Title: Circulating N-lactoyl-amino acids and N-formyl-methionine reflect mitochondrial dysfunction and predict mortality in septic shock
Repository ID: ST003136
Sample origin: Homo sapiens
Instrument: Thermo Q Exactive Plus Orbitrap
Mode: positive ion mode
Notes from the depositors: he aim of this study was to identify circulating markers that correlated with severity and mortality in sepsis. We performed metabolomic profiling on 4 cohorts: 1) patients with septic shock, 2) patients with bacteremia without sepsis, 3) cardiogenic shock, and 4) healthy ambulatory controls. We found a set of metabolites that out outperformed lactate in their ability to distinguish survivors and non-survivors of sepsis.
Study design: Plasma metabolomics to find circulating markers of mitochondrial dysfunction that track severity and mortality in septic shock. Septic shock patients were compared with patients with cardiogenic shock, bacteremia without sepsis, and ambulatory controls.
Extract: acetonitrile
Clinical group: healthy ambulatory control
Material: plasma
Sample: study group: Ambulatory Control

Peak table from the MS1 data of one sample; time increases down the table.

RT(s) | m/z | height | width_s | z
247 | 173.071 | 7.1e4 | 18 | -
247 | 78.046 | 6.3e4 | 5 | -
247 | 392.287 | 6.0e4 | 21 | -
247 | 528.198 | 5.7e4 | 14 | -
247 | 417.165 | 5.5e4 | 6 | -
247 | 463.085 | 5.2e4 | 5 | -
247 | 172.152 | 5.2e4 | 12 | -
247 | 239.064 | 4.6e4 | 13 | -
247 | 378.240 | 4.6e4 | 17 | -
247 | 117.066 | 4.3e4 | 66 | -
248 | 175.079 | 8.9e5 | 7 | -
248 | 94.065 | 8.4e5 | 7 | 1
248 | 253.056 | 7.8e5 | 7 | 1
248 | 136.076 | 7.0e5 | 7 | 1
248 | 247.048 | 5.9e5 | 6 | -
248 | 183.076 | 5.7e5 | 7 | -
248 | 121.078 | 4.5e5 | 6 | -
248 | 207.113 | 4.0e5 | 6 | -
248 | 263.139 | 3.7e5 | 5 | -
248 | 261.094 | 3.6e5 | 7 | -
248 | 291.031 | 3.5e5 | 8 | -
248 | 144.102 | 3.4e5 | 9 | -
248 | 77.038 | 3.4e5 | 6 | -
248 | 234.167 | 2.9e5 | 6 | -
248 | 436.122 | 2.3e5 | 8 | -
248 | 164.074 | 2.0e5 | 7 | -
248 | 275.124 | 1.8e5 | 6 | -
248 | 477.213 | 1.6e5 | 10 | -
248 | 282.027 | 1.5e5 | 9 | -
248 | 409.066 | 1.4e5 | 3 | -
248 | 479.127 | 1.3e5 | 5 | -
248 | 174.055 | 1.2e5 | 8 | -
248 | 147.113 | 1.2e5 | 8 | -
248 | 622.363 | 1.1e5 | 3 | -
248 | 163.086 | 1.1e5 | 7 | -
248 | 115.075 | 1.1e5 | 6 | -
248 | 290.035 | 1.1e5 | 5 | -
248 | 164.925 | 1.0e5 | 5 | -
248 | 297.105 | 9.8e4 | 5 | -
248 | 158.081 | 9.8e4 | 16 | -
248 | 330.097 | 7.7e4 | 13 | -
248 | 128.933 | 5.8e4 | 29 | -
248 | 317.161 | 5.3e4 | 14 | -
248 | 583.255 | 5.3e4 | 11 | -
248 | 206.118 | 5.2e4 | 8 | -
248 | 355.004 | 5.0e4 | 11 | -
248 | 329.005 | 4.5e4 | 19 | -
248 | 513.299 | 4.4e4 | 7 | -
248 | 155.082 | 4.2e4 | 11 | -
248 | 112.076 | 4.1e4 | 8 | -
249 | 534.312 | 9.0e5 | 6 | 1
249 | 281.113 | 5.0e5 | 5 | 1
249 | 303.095 | 4.8e5 | 5 | -
249 | 85.028 | 4.7e5 | 5 | -
249 | 578.338 | 3.1e5 | 5 | -
249 | 397.111 | 1.9e5 | 7 | -
249 | 236.171 | 1.9e5 | 5 | -
249 | 430.161 | 1.8e5 | 12 | -
249 | 257.155 | 1.8e5 | 5 | -
249 | 333.078 | 1.6e5 | 9 | -
249 | 220.064 | 1.2e5 | 6 | -
249 | 130.050 | 1.1e5 | 11 | -
249 | 228.026 | 9.3e4 | 10 | -
249 | 242.046 | 8.5e4 | 5 | -
249 | 123.084 | 6.0e4 | 35 | -
249 | 455.069 | 6.0e4 | 6 | -
250 | 296.149 | 5.0e5 | 11 | -
250 | 203.053 | 3.9e5 | 9 | -
250 | 154.061 | 2.0e5 | 6 | -
250 | 173.081 | 1.4e5 | 6 | -
250 | 226.024 | 1.1e5 | 7 | -
250 | 214.143 | 9.7e4 | 11 | -
250 | 149.019 | 9.1e4 | 7 | -
250 | 304.212 | 7.4e4 | 8 | -
250 | 300.180 | 7.0e4 | 19 | -
250 | 646.415 | 6.7e4 | 8 | -
250 | 395.195 | 6.1e4 | 20 | -
250 | 334.137 | 5.7e4 | 9 | -
250 | 651.371 | 5.1e4 | 5 | -
251 | 114.066 | 1.0e6 | 7 | -
251 | 254.136 | 2.6e5 | 5 | -
251 | 266.075 | 2.1e5 | 5 | -
251 | 256.118 | 1.9e5 | 6 | -
251 | 203.139 | 1.9e5 | 5 | -
251 | 244.092 | 1.8e5 | 6 | -
251 | 233.152 | 1.7e5 | 6 | -
251 | 138.013 | 1.7e5 | 12 | -
251 | 246.108 | 1.4e5 | 5 | -
251 | 268.009 | 1.3e5 | 7 | -
251 | 135.003 | 1.2e5 | 10 | -
251 | 130.097 | 8.7e4 | 6 | -
251 | 74.071 | 8.3e4 | 6 | -
251 | 260.076 | 8.1e4 | 8 | -
251 | 89.071 | 7.4e4 | 53 | -
251 | 159.076 | 7.2e4 | 13 | -
251 | 263.056 | 6.2e4 | 15 | -
251 | 116.082 | 5.0e4 | 23 | -
251 | 115.095 | 4.2e4 | 45 | -
251 | 213.160 | 4.0e4 | 11 | -
253 | 112.051 | 3.0e5 | 6 | -
253 | 188.176 | 2.4e5 | 38 | -
253 | 226.082 | 2.2e5 | 8 | -
253 | 153.066 | 1.9e5 | 6 | -
253 | 182.093 | 1.9e5 | 6 | -
253 | 385.206 | 1.8e5 | 4 | -
253 | 337.142 | 1.7e5 | 16 | -
253 | 363.126 | 1.6e5 | 7 | -
253 | 451.214 | 1.5e5 | 6 | -
253 | 326.146 | 1.5e5 | 7 | -
253 | 223.021 | 1.5e5 | 6 | -
253 | 408.179 | 1.3e5 | 14 | -
253 | 361.165 | 8.2e4 | 6 | -
253 | 495.239 | 6.5e4 | 8 | -
253 | 97.040 | 6.0e4 | 73 | -
253 | 112.087 | 5.2e4 | 24 | -
253 | 325.967 | 4.5e4 | 6 | -
253 | 101.035 | 4.3e4 | 18 | -
254 | 407.189 | 7.4e5 | 5 | -
254 | 283.165 | 6.6e5 | 9 | 1
254 | 160.097 | 3.4e5 | 6 | -
254 | 173.129 | 2.9e5 | 7 | -
254 | 80.948 | 2.9e5 | 32 | -
254 | 235.019 | 1.3e5 | 5 | -
254 | 301.118 | 1.3e5 | 8 | -
254 | 423.162 | 1.2e5 | 5 | -
254 | 161.092 | 9.4e4 | 4 | -
254 | 375.082 | 7.0e4 | 5 | -
254 | 418.143 | 5.6e4 | 12 | -
254 | 782.568 | 5.1e4 | 15 | -
254 | 138.066 | 4.6e4 | 23 | -
254 | 103.039 | 4.3e4 | 12 | -
255 | 363.162 | 8.3e5 | 5 | -
255 | 341.180 | 3.6e5 | 6 | -
255 | 87.093 | 2.7e5 | 7 | -
255 | 144.982 | 2.5e5 | 37 | -
255 | 188.092 | 2.4e5 | 6 | -
255 | 248.043 | 2.3e5 | 8 | -
255 | 379.136 | 1.7e5 | 5 | -
255 | 329.142 | 1.6e5 | 5 | -
255 | 234.024 | 1.5e5 | 7 | -
255 | 341.098 | 1.4e5 | 6 | -
255 | 289.070 | 1.2e5 | 9 | -
255 | 319.116 | 1.1e5 | 5 | -
255 | 117.114 | 1.1e5 | 12 | -
255 | 75.031 | 9.5e4 | 5 | -
255 | 153.090 | 7.7e4 | 7 | -
255 | 154.084 | 7.3e4 | 5 | -
255 | 131.277 | 7.2e4 | 6 | -
255 | 170.081 | 6.9e4 | 7 | -
255 | 343.093 | 6.5e4 | 5 | -
255 | 278.086 | 6.3e4 | 5 | -
255 | 210.074 | 6.3e4 | 11 | -
255 | 266.105 | 5.5e4 | 7 | -
256 | 319.136 | 7.7e5 | 5 | -
256 | 273.048 | 6.4e5 | 6 | 1
256 | 297.154 | 6.3e5 | 5 | -
256 | 146.118 | 4.4e5 | 7 | -
256 | 366.187 | 2.1e5 | 5 | -
256 | 217.068 | 1.6e5 | 12 | -
256 | 274.165 | 9.5e4 | 5 | -
256 | 172.072 | 9.5e4 | 30 | -
256 | 204.123 | 9.0e4 | 7 | -
256 | 250.038 | 8.5e4 | 7 | -
256 | 190.107 | 7.9e4 | 16 | -
256 | 70.065 | 6.0e4 | 11 | -
256 | 184.064 | 5.5e4 | 5 | -
256 | 759.571 | 5.2e4 | 8 | -
256 | 73.028 | 4.0e4 | 6 | -
257 | 176.029 | 5.5e5 | 5 | -
257 | 191.081 | 1.8e5 | 11 | -
257 | 90.055 | 1.4e5 | 6 | -
257 | 183.077 | 1.2e5 | 8 | -
257 | 105.004 | 1.0e5 | 4 | -
257 | 188.128 | 7.1e4 | 19 | -
257 | 286.114 | 7.1e4 | 8 | -
257 | 103.050 | 6.4e4 | 10 | -
257 | 93.065 | 6.0e4 | 6 | -
257 | 137.082 | 5.9e4 | 5 | -
257 | 565.261 | 4.5e4 | 5 | -
258 | 187.058 | 9.8e5 | 6 | -
258 | 303.148 | 8.4e5 | 5 | 1
258 | 283.033 | 5.2e5 | 7 | 1
258 | 376.190 | 4.9e5 | 5 | 1
258 | 227.085 | 2.4e5 | 5 | -
258 | 157.061 | 2.1e5 | 6 | -
258 | 283.051 | 2.1e5 | 6 | -
258 | 127.050 | 1.1e5 | 8 | -
258 | 224.064 | 8.4e4 | 5 | -
258 | 192.102 | 8.0e4 | 6 | -
258 | 240.084 | 7.8e4 | 9 | -
258 | 328.212 | 7.4e4 | 6 | -
258 | 203.031 | 5.5e4 | 7 | -
260 | 263.139 | 4.8e5 | 6 | 1
260 | 289.040 | 4.3e5 | 7 | 1
260 | 275.110 | 4.2e5 | 5 | -
260 | 137.069 | 4.2e5 | 10 | -
260 | 277.105 | 2.0e5 | 5 | -
260 | 209.056 | 8.3e4 | 5 | -
260 | 533.110 | 8.3e4 | 5 | -
260 | 174.112 | 8.3e4 | 7 | -
260 | 223.108 | 6.8e4 | 6 | -
260 | 305.014 | 5.9e4 | 5 | -
260 | 155.045 | 4.8e4 | 6 | -
260 | 268.056 | 4.6e4 | 5 | -
261 | 276.181 | 1.0e6 | 6 | 1
261 | 168.077 | 2.1e5 | 9 | -
261 | 473.064 | 2.0e5 | 7 | -
261 | 96.081 | 1.8e5 | 7 | -
261 | 200.139 | 9.0e4 | 6 | -
261 | 495.046 | 8.3e4 | 6 | -
261 | 164.068 | 7.4e4 | 5 | -
261 | 177.033 | 4.3e4 | 5 | -
262 | 159.113 | 2.7e5 | 6 | -
262 | 258.074 | 2.6e5 | 5 | -
262 | 215.064 | 2.3e5 | 6 | -
262 | 288.180 | 7.8e4 | 13 | -
262 | 202.108 | 5.2e4 | 12 | -
262 | 286.107 | 5.2e4 | 6 | -
262 | 190.077 | 4.8e4 | 7 | -
262 | 253.100 | 4.3e4 | 5 | -
263 | 209.102 | 8.8e5 | 5 | -
263 | 231.084 | 4.9e5 | 5 | -
263 | 277.089 | 3.1e5 | 6 | -
263 | 413.017 | 3.0e5 | 6 | -
263 | 165.013 | 2.9e5 | 10 | -
263 | 228.994 | 2.5e5 | 10 | -
263 | 246.108 | 2.4e5 | 6 | -
263 | 226.128 | 1.7e5 | 5 | -
263 | 84.080 | 1.6e5 | 5 | -
263 | 134.118 | 1.5e5 | 13 | -
263 | 434.999 | 1.1e5 | 6 | -
263 | 182.079 | 1.0e5 | 5 | -
263 | 223.169 | 1.0e5 | 6 | -
263 | 244.968 | 4.0e4 | 6 | -
265 | 100.076 | 4.9e5 | 6 | -
265 | 305.086 | 1.9e5 | 5 | -
265 | 327.068 | 1.3e5 | 5 | -
265 | 274.165 | 9.3e4 | 7 | -
265 | 382.071 | 6.5e4 | 11 | -
265 | 175.087 | 5.3e4 | 11 | -
265 | 279.133 | 4.7e4 | 8 | -
265 | 318.090 | 4.6e4 | 5 | -
265 | 259.048 | 4.2e4 | 5 | -
266 | 148.097 | 1.2e6 | 6 | -
266 | 221.092 | 1.0e6 | 7 | -
266 | 243.074 | 4.3e5 | 7 | -
266 | 144.066 | 2.7e5 | 15 | -
266 | 171.113 | 1.7e5 | 8 | -
266 | 265.056 | 9.0e4 | 7 | -
267 | 221.045 | 1.0e6 | 7 | 1
267 | 199.063 | 7.7e5 | 6 | -
267 | 152.068 | 5.2e5 | 6 | -
267 | 215.103 | 4.1e5 | 6 | -
267 | 174.050 | 3.6e5 | 5 | -
267 | 220.108 | 2.6e5 | 32 | 1
267 | 173.128 | 2.1e5 | 6 | -
267 | 329.142 | 2.0e5 | 5 | -
267 | 237.019 | 1.4e5 | 7 | -
267 | 158.081 | 1.4e5 | 6 | -
267 | 341.098 | 1.3e5 | 6 | -
267 | 222.121 | 1.3e5 | 6 | -
267 | 275.123 | 1.1e5 | 5 | -
267 | 297.106 | 1.1e5 | 6 | -
267 | 139.988 | 8.7e4 | 25 | -
267 | 115.075 | 8.3e4 | 7 | -
267 | 237.087 | 7.8e4 | 8 | -
267 | 262.165 | 7.8e4 | 5 | -
267 | 408.069 | 7.4e4 | 4 | -
267 | 299.139 | 6.8e4 | 8 | -
267 | 392.095 | 6.7e4 | 5 | -
267 | 348.237 | 6.3e4 | 6 | -
267 | 174.076 | 5.3e4 | 6 | -
267 | 154.084 | 5.0e4 | 6 | -
267 | 236.021 | 4.7e4 | 5 | -
267 | 98.096 | 4.4e4 | 12 | -
267 | 468.236 | 4.4e4 | 5 | -
267 | 169.097 | 4.3e4 | 13 | -
268 | 172.097 | 1.1e6 | 6 | 1
268 | 102.091 | 6.5e5 | 6 | -
268 | 194.079 | 1.5e5 | 6 | -
268 | 353.192 | 1.4e5 | 7 | -
268 | 324.080 | 1.3e5 | 5 | -
268 | 234.024 | 1.1e5 | 7 | -
268 | 146.980 | 1.1e5 | 17 | -
268 | 82.065 | 9.9e4 | 6 | -
268 | 156.065 | 9.4e4 | 8 | -
268 | 107.967 | 7.8e4 | 26 | -
268 | 168.042 | 7.2e4 | 6 | -
268 | 585.270 | 5.8e4 | 5 | -
268 | 200.005 | 5.5e4 | 18 | -
268 | 157.072 | 5.5e4 | 5 | -
268 | 216.058 | 4.5e4 | 8 | -
269 | 86.060 | 9.1e5 | 5 | -
269 | 206.040 | 4.0e5 | 6 | -
269 | 129.102 | 3.2e5 | 7 | -
269 | 186.112 | 2.4e5 | 6 | -
269 | 191.081 | 2.1e5 | 6 | -
269 | 277.116 | 2.0e5 | 6 | -
269 | 255.134 | 1.2e5 | 6 | -
269 | 120.066 | 1.2e5 | 5 | -
269 | 237.123 | 9.4e4 | 4 | -
269 | 73.076 | 8.2e4 | 19 | -
269 | 213.063 | 7.6e4 | 5 | -
269 | 137.071 | 5.8e4 | 23 | -
269 | 141.041 | 4.1e4 | 8 | -
269 | 346.222 | 4.0e4 | 5 | -
271 | 260.053 | 9.9e5 | 8 | 1
271 | 184.058 | 7.2e5 | 5 | -
271 | 204.087 | 6.6e5 | 8 | 1
271 | 162.076 | 6.2e5 | 5 | -
271 | 160.097 | 3.9e5 | 6 | -
271 | 104.992 | 3.2e5 | 30 | -
271 | 186.076 | 2.2e5 | 8 | -
271 | 230.139 | 2.2e5 | 6 | -
271 | 277.176 | 2.0e5 | 4 | -
271 | 187.058 | 2.0e5 | 6 | -
271 | 199.058 | 1.5e5 | 5 | -
271 | 279.031 | 1.2e5 | 6 | -
271 | 190.107 | 8.6e4 | 6 | -
271 | 126.055 | 8.2e4 | 10 | -
271 | 465.169 | 8.1e4 | 4 | -
271 | 321.078 | 7.7e4 | 6 | -
271 | 415.114 | 7.1e4 | 5 | -
271 | 159.970 | 6.1e4 | 25 | -
271 | 130.097 | 6.0e4 | 6 | -
271 | 293.090 | 4.5e4 | 5 | -
271 | 334.137 | 4.4e4 | 6 | -
271 | 117.102 | 4.1e4 | 11 | -
272 | 114.055 | 1.0e6 | 6 | -
272 | 132.066 | 6.0e5 | 6 | -
272 | 154.047 | 4.1e5 | 5 | -
272 | 128.071 | 3.5e5 | 10 | -
272 | 87.063 | 2.5e5 | 5 | -
272 | 215.064 | 1.9e5 | 5 | -
272 | 204.044 | 1.4e5 | 6 | -
272 | 121.040 | 9.7e4 | 5 | -
272 | 147.022 | 8.2e4 | 5 | -
272 | 386.124 | 7.6e4 | 7 | -
272 | 72.044 | 7.2e4 | 8 | -
272 | 446.135 | 5.1e4 | 10 | -
272 | 330.098 | 5.0e4 | 7 | -
272 | 195.121 | 4.4e4 | 23 | -
272 | 127.086 | 4.1e4 | 23 | -
273 | 162.014 | 1.1e6 | 5 | -
273 | 102.055 | 7.8e5 | 7 | 1
273 | 148.043 | 3.7e5 | 5 | -
273 | 217.118 | 2.5e5 | 6 | -
273 | 359.124 | 2.2e5 | 10 | 1
273 | 102.037 | 1.9e5 | 6 | -
273 | 239.100 | 1.8e5 | 6 | -
273 | 333.047 | 1.7e5 | 4 | -
273 | 243.139 | 1.6e5 | 6 | -
273 | 151.055 | 1.5e5 | 5 | -
273 | 240.120 | 1.4e5 | 5 | -
273 | 220.151 | 1.1e5 | 5 | -
273 | 159.065 | 9.2e4 | 6 | -
273 | 189.123 | 8.3e4 | 10 | -
273 | 177.988 | 7.1e4 | 5 | -
273 | 219.135 | 6.4e4 | 7 | -
273 | 209.996 | 5.6e4 | 5 | -
273 | 252.107 | 5.6e4 | 6 | -
273 | 74.023 | 5.4e4 | 10 | -
273 | 180.100 | 5.0e4 | 6 | -
273 | 216.171 | 5.0e4 | 5 | -
273 | 196.018 | 4.5e4 | 5 | -
274 | 194.022 | 1.1e6 | 7 | -
274 | 157.061 | 8.4e5 | 5 | -
274 | 222.097 | 4.9e5 | 10 | 1
274 | 302.196 | 4.4e5 | 6 | 1
274 | 247.079 | 4.1e5 | 5 | -
274 | 200.128 | 3.6e5 | 6 | -
274 | 224.113 | 3.4e5 | 5 | -
274 | 203.053 | 3.2e5 | 6 | -
274 | 228.117 | 3.0e5 | 5 | -
274 | 151.058 | 2.5e5 | 6 | -
274 | 433.071 | 1.4e5 | 5 | -
274 | 365.055 | 1.3e5 | 5 | -
274 | 501.198 | 8.7e4 | 11 | -
274 | 251.981 | 8.2e4 | 7 | -
274 | 288.087 | 6.7e4 | 7 | -
274 | 197.001 | 6.2e4 | 18 | -
274 | 245.037 | 4.8e4 | 8 | -
274 | 196.058 | 4.6e4 | 8 | -
274 | 265.999 | 4.5e4 | 5 | -
274 | 187.108 | 4.3e4 | 6 | -
274 | 180.087 | 4.2e4 | 18 | -
274 | 265.116 | 4.0e4 | 5 | -
275 | 262.038 | 4.7e5 | 8 | -
275 | 306.002 | 2.6e5 | 8 | -
275 | 196.985 | 1.1e5 | 5 | -
275 | 104.099 | 9.4e4 | 4 | -
275 | 100.039 | 6.2e4 | 15 | -
277 | 104.118 | 1.9e5 | 17 | -
277 | 356.141 | 1.3e5 | 14 | -
277 | 276.025 | 1.0e5 | 5 | -
278 | 260.149 | 2.0e5 | 5 | -
279 | 273.121 | 9.6e5 | 6 | -
279 | 275.196 | 8.1e5 | 5 | -
279 | 299.136 | 6.5e5 | 7 | -
279 | 249.181 | 6.4e5 | 5 | -
